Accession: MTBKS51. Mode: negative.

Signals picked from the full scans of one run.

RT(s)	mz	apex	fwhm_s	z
525	168.836	2.1e1	8	-
525	102.943	1.9e1	7	-
525	124.890	5.1e0	8	-
526	164.838	1.2e1	4	-
526	134.984	9.5e0	6	-
526	183.016	8.1e0	4	-
526	169.905	3.0e0	4	-
527	201.801	9.1e0	4	-
527	178.861	6.1e0	5	-
527	163.870	1.5e1	5	-
527	161.867	1.2e1	4	-
527	174.879	1.0e1	6	-
528	199.804	1.9e1	5	-
528	101.936	7.2e0	6	-
528	160.843	2.8e1	4	-
528	208.832	4.1e0	5	-
528	108.899	3.0e0	4	-
529	195.811	3.3e1	23	-
529	174.829	1.3e1	4	-
529	130.878	3.0e0	4	-
529	162.838	3.3e1	16	-
529	190.835	5.1e0	4	-
530	118.018	3.0e0	4	-
530	178.972	9.1e0	3	-
531	170.831	3.6e1	7	-
531	155.867	6.1e0	4	-
531	125.929	5.2e0	5	-
531	148.901	5.1e0	4	-
531	218.873	9.1e0	7	-
531	114.941	8.1e0	5	-
532	100.928	1.6e1	6	-
532	164.843	1.5e1	6	-
532	103.922	1.4e1	4	-
532	162.986	1.0e1	5	-
532	145.929	8.1e0	4	-
532	123.900	8.1e0	4	-
533	172.832	2.6e1	4	-
533	150.914	6.8e0	3	-
533	187.977	5.7e0	4	-
534	160.844	2.9e1	5	-
534	165.870	6.1e0	3	-
534	170.835	3.8e1	10	-
535	145.934	8.1e0	5	-
535	114.932	8.1e0	8	-
535	115.920	3.0e1	20	-
535	324.755	4.1e0	5	-
536	102.947	2.0e1	11	-
536	174.831	1.8e1	12	-
536	520.050	2.4e1	8	-
536	161.865	2.1e1	10	-
536	103.918	2.0e1	7	-
537	146.943	8.9e0	6	-
537	205.840	8.1e0	3	-
537	585.006	8.1e0	3	-
537	177.846	8.1e0	4	-
537	501.138	6.1e0	3	-
537	179.841	5.1e0	7	-
538	206.973	1.3e1	6	-
538	157.864	8.1e0	5	-
539	168.834	3.0e1	13	-
539	510.021	2.0e1	8	-
539	528.085	1.4e1	5	-
539	117.928	2.3e1	10	-
540	134.879	1.2e1	8	-
541	143.866	9.1e0	3	-
541	188.895	7.3e0	6	-
541	134.987	7.1e0	7	-
541	151.875	6.1e0	3	-
541	118.921	6.1e0	4	-
541	676.009	6.1e0	3	-
541	201.804	3.0e0	4	-
542	100.933	1.5e1	11	-
542	146.936	1.4e1	6	-
542	170.832	3.5e1	9	-
543	522.053	8.1e0	4	-
543	183.017	1.6e1	7	-
544	236.102	3.6e1	6	-
545	501.129	1.5e1	3	-
545	522.037	1.2e1	4	-
545	531.082	3.8e1	5	-
545	510.024	2.2e1	7	-
545	143.868	1.1e1	4	-
545	585.008	4.1e0	6	-
546	146.934	9.1e0	4	-
546	153.871	6.1e0	3	-
546	161.862	1.9e1	5	-
546	177.851	8.1e0	4	-
546	179.843	6.1e0	3	-
547	102.949	2.4e1	12	-
548	122.897	8.8e0	3	-
548	101.936	1.0e1	4	-
548	676.017	8.1e0	6	-
548	138.865	4.4e0	4	-
549	114.936	1.0e1	6	-
549	100.929	1.4e1	8	-
550	127.869	2.4e1	7	-
550	143.870	7.9e0	5	-
550	160.842	3.3e1	25	-
551	103.919	1.5e1	11	-
551	178.865	8.1e0	5	-
551	510.018	1.3e1	5	-
551	177.845	5.4e0	3	-
552	447.138	4.1e0	6	-
553	221.155	2.1e1	8	-
553	368.980	1.9e1	4	-
553	164.838	1.4e1	7	-
553	206.970	9.1e0	7	-
553	118.933	8.0e0	5	-
554	146.936	1.5e1	5	-
555	195.810	3.2e1	10	-
556	520.056	1.1e1	4	-
556	157.855	8.7e0	4	-
557	178.976	8.1e0	6	-
557	129.870	4.1e0	5	-
557	206.975	8.1e0	3	-
557	209.824	6.1e0	5	-
558	141.870	1.5e1	3	-
558	170.833	4.9e1	54	-
558	510.029	1.5e1	3	-
558	114.939	6.8e0	5	-
559	102.947	2.5e1	8	-
559	100.932	1.6e1	4	-
559	200.874	3.0e0	6	-
559	143.865	7.1e0	8	-
559	169.896	6.5e0	4	-
560	173.871	8.6e0	3	-
560	112.983	4.3e0	4	-
561	183.014	1.3e1	7	-
561	146.936	1.4e1	6	-
561	118.989	1.3e1	4	-
562	160.840	5.0e1	17	-
562	339.194	1.0e1	6	-
562	103.922	9.2e0	8	-
562	205.836	4.1e0	5	-
563	168.835	3.5e1	8	-
563	174.826	1.8e1	5	-
563	159.870	1.5e1	5	-
563	510.041	1.0e1	5	-
563	163.875	8.1e0	4	-
563	157.867	5.1e0	5	-
563	187.854	5.1e0	4	-
563	126.873	5.1e0	4	-
564	151.881	1.0e1	4	-
564	368.974	2.9e1	4	-
564	144.917	5.1e0	4	-
565	160.843	4.4e1	7	-
565	143.860	9.1e0	3	-
565	123.906	5.1e0	5	-
565	207.831	8.1e0	4	-
565	140.871	4.1e0	2	-
566	114.932	6.1e0	4	-
566	114.925	6.1e0	4	-
566	504.716	3.0e0	3	-
566	118.014	3.0e0	6	-
567	170.829	3.5e1	5	-
567	129.865	7.1e0	4	-
568	206.971	1.0e1	5	-
568	102.945	2.3e1	6	-
568	328.748	4.8e0	3	-
569	125.872	5.3e1	29	-
569	195.812	4.7e1	18	-
569	138.875	5.4e0	5	-
569	186.838	4.1e0	4	-
569	137.899	3.0e0	5	-
569	135.898	7.1e0	5	-
569	252.791	3.0e0	4	-
570	188.846	7.1e0	6	-
570	236.102	2.6e1	9	-
570	159.869	1.7e1	6	-
570	182.856	7.1e0	6	-
570	104.913	3.0e0	6	-
571	118.925	6.3e0	6	-
571	187.851	4.1e0	4	-
571	174.827	2.2e1	3	-
571	145.933	1.3e1	5	-
572	218.860	6.1e0	3	-
572	172.830	3.1e1	7	-
572	368.973	2.9e1	10	-
572	141.863	1.2e1	4	-
572	168.988	1.0e1	5	-
572	173.870	9.1e0	5	-
572	114.936	8.1e0	4	-
572	157.864	6.1e0	5	-
572	158.842	4.1e0	9	-
573	138.897	3.5e0	5	-
573	195.808	4.0e1	13	-
573	174.831	1.8e1	4	-
573	316.732	9.1e0	3	-
573	270.856	4.1e0	4	-
574	122.894	8.1e0	4	-
574	150.917	3.0e0	5	-
574	151.873	1.1e1	6	-
574	217.862	6.1e0	3	-
574	118.932	6.1e0	4	-
574	206.828	5.1e0	5	-
574	153.871	5.1e0	3	-
575	146.937	1.1e1	11	-
575	152.903	5.1e0	4	-
575	154.891	3.0e0	3	-
576	127.872	2.7e1	4	-
576	163.865	1.6e1	3	-
576	143.864	1.1e1	7	-
577	101.939	6.4e0	7	-
577	183.013	1.6e1	9	-
577	186.884	4.1e0	4	-
577	167.864	4.1e0	4	-
578	168.836	3.2e1	10	-
578	820.452	3.0e0	4	-
578	115.919	3.9e1	33	-
578	349.231	3.0e0	4	-
579	190.922	4.1e0	5	-
579	216.853	5.1e0	6	-
579	200.860	4.1e0	4	-
579	341.796	4.1e0	2	-
579	118.012	3.0e0	5	-
580	195.807	4.4e1	3	-
580	137.902	4.1e0	3	-
580	272.785	4.1e0	4	-
580	107.909	3.0e0	2	-
580	299.707	3.0e0	4	-
580	162.839	4.8e1	42	-
580	100.931	2.0e1	6	-
580	159.865	1.4e1	13	-
580	206.971	1.1e1	5	-
581	172.831	4.4e1	4	-
581	368.967	2.2e1	8	-
581	395.223	5.1e0	5	-
581	113.925	3.0e0	9	-
582	134.898	1.2e1	5	-
582	180.849	9.4e0	5	-
582	112.983	8.3e0	7	-
583	118.993	1.2e1	4	-
583	134.984	7.1e0	2	-
583	188.842	6.1e0	5	-
583	199.803	3.5e1	23	-
583	368.976	1.9e1	8	-
583	155.869	4.6e0	2	-
584	179.837	8.1e0	6	-
584	150.914	3.0e0	6	-
584	206.976	1.3e1	3	-
585	172.830	4.0e1	4	-
585	143.861	8.0e0	4	-
585	162.982	7.9e0	5	-
585	128.875	5.1e0	5	-
585	405.252	5.1e0	5	-
585	126.886	4.1e0	7	-
585	195.810	5.6e1	10	-
585	168.837	3.2e1	10	-
585	172.834	3.2e1	6	-
585	146.938	1.4e1	3	-
585	207.838	7.1e0	6	-
586	137.008	4.0e1	49	-
586	102.945	2.2e1	14	-
586	135.898	5.1e0	4	-
586	175.890	3.0e0	2	-
587	199.806	2.9e1	4	-
587	113.923	4.1e0	3	-
588	117.928	2.1e1	38	-
588	218.862	7.1e0	6	-
588	138.869	6.1e0	4	-
589	125.873	3.9e1	10	-
589	141.868	1.3e1	3	-
589	140.868	5.1e0	3	-
589	134.897	1.8e1	5	-
589	177.850	1.2e1	7	-
589	112.985	8.1e0	8	-
589	328.744	4.1e0	4	-
589	261.774	4.1e0	4	-
589	102.973	3.2e0	3	-
590	115.922	3.4e1	9	-
590	187.844	4.1e0	4	-
591	199.802	3.1e1	4	-
591	134.989	9.1e0	5	-
591	113.942	3.0e0	4	-
591	314.733	8.1e0	2	-
591	134.870	8.1e0	4	-
591	118.988	6.1e0	4	-
592	122.895	9.7e0	5	-
592	103.916	9.1e0	8	-
592	129.864	8.0e0	2	-
592	135.908	6.1e0	7	-
592	128.876	4.1e0	5	-
592	136.869	4.1e0	4	-
593	102.947	2.2e1	10	-
593	143.870	1.1e1	4	-
593	125.926	6.1e0	4	-
593	162.838	5.4e1	5	-
593	127.870	3.5e1	17	-
593	169.904	5.1e0	4	-
593	123.896	5.1e0	4	-
594	195.811	5.3e1	9	-
594	162.988	1.1e1	3	-
594	129.924	5.1e0	3	-
594	205.839	3.0e0	5	-
595	124.885	4.1e0	3	-
595	172.829	3.8e1	9	-
595	100.930	1.9e1	12	-
595	176.826	8.7e0	7	-
595	153.871	8.1e0	5	-
595	768.473	3.0e0	3	-
596	168.833	2.7e1	2	-
596	126.882	5.9e0	4	-
596	1037.305	4.1e0	3	-
596	202.922	3.0e0	4	-
596	141.870	1.5e1	7	-
596	112.981	6.3e0	4	-
596	190.937	4.3e0	5	-
597	199.805	3.4e1	10	-
598	170.832	5.0e1	17	-
598	127.871	3.0e1	12	-
598	138.869	6.1e0	7	-
598	164.838	1.9e1	8	-
598	429.787	3.0e0	4	-
599	162.837	5.0e1	4	-
599	118.899	4.1e0	6	-
600	168.838	3.3e1	13	-
600	117.925	1.8e1	7	-
600	103.921	1.3e1	6	-
600	206.966	1.0e1	3	-
600	316.724	6.1e0	5	-
601	172.833	4.7e1	4	-
601	157.860	8.1e0	5	-
602	146.939	1.1e1	4	-
602	164.833	1.5e1	4	-
602	178.867	9.8e0	4	-
602	187.855	8.1e0	4	-
602	217.860	7.1e0	5	-
602	748.474	4.1e0	3	-
603	102.949	2.0e1	6	-
603	183.009	1.2e1	5	-
603	134.986	9.1e0	7	-
603	320.708	5.3e0	4	-
603	114.933	1.1e1	3	-
603	101.936	9.4e0	4	-
604	134.888	2.3e1	8	-
604	103.916	7.1e0	4	-
604	794.491	4.1e0	4	-
605	160.843	5.2e1	6	-
605	118.930	9.5e0	3	-
605	112.989	8.3e0	8	-
605	125.874	4.6e1	21	-
605	174.828	2.3e1	5	-
605	182.865	4.1e0	4	-
606	141.869	1.5e1	6	-
606	134.986	9.1e0	7	-
606	158.881	3.0e0	6	-
606	146.936	8.1e0	4	-
607	104.929	4.1e0	5	-
607	123.882	3.0e0	7	-
607	173.869	9.7e0	4	-
607	114.933	7.1e0	5	-
607	208.827	7.1e0	4	-
607	526.728	3.0e0	3	-
608	127.869	2.9e1	26	-
608	112.981	6.5e0	5	-
608	113.928	4.1e0	5	-
608	425.115	3.0e0	4	-
609	164.836	1.6e1	11	-
609	201.801	9.1e0	4	-
609	151.880	8.1e0	11	-
609	143.985	3.0e0	3	-
609	162.984	8.8e0	9	-
610	144.921	5.1e0	7	-
611	183.014	1.4e1	9	-
611	134.987	1.1e1	3	-
611	270.870	4.1e0	5	-
611	202.925	3.0e0	2	-
611	162.838	4.9e1	13	-
611	721.389	4.6e0	5	-
612	101.934	6.4e0	4	-
613	159.863	1.5e1	5	-
613	134.865	8.7e0	5	-
613	123.901	7.1e0	3	-
613	104.914	3.0e0	3	-
613	172.834	3.8e1	9	-
613	146.945	7.3e0	5	-
614	186.861	5.9e0	5	-
614	137.005	3.2e1	4	-
614	189.869	3.0e0	4	-
615	100.929	1.9e1	7	-
615	117.927	3.0e1	17	-
615	127.872	2.8e1	4	-
615	216.852	4.3e0	6	-
616	339.199	7.1e0	4	-
616	123.906	4.1e0	4	-
616	159.867	1.4e1	7	-
617	180.858	1.4e1	3	-
617	135.905	5.1e0	4	-
617	162.837	5.0e1	15	-
617	170.833	4.4e1	13	-
617	485.281	1.3e1	5	-
617	112.983	4.1e0	5	-
618	125.870	3.9e1	7	-
618	199.803	3.9e1	11	-
618	168.834	3.4e1	12	-
618	134.894	2.9e1	9	-
618	114.931	1.1e1	10	-
618	122.898	6.8e0	4	-
618	178.979	6.1e0	6	-
619	187.979	7.1e0	4	-
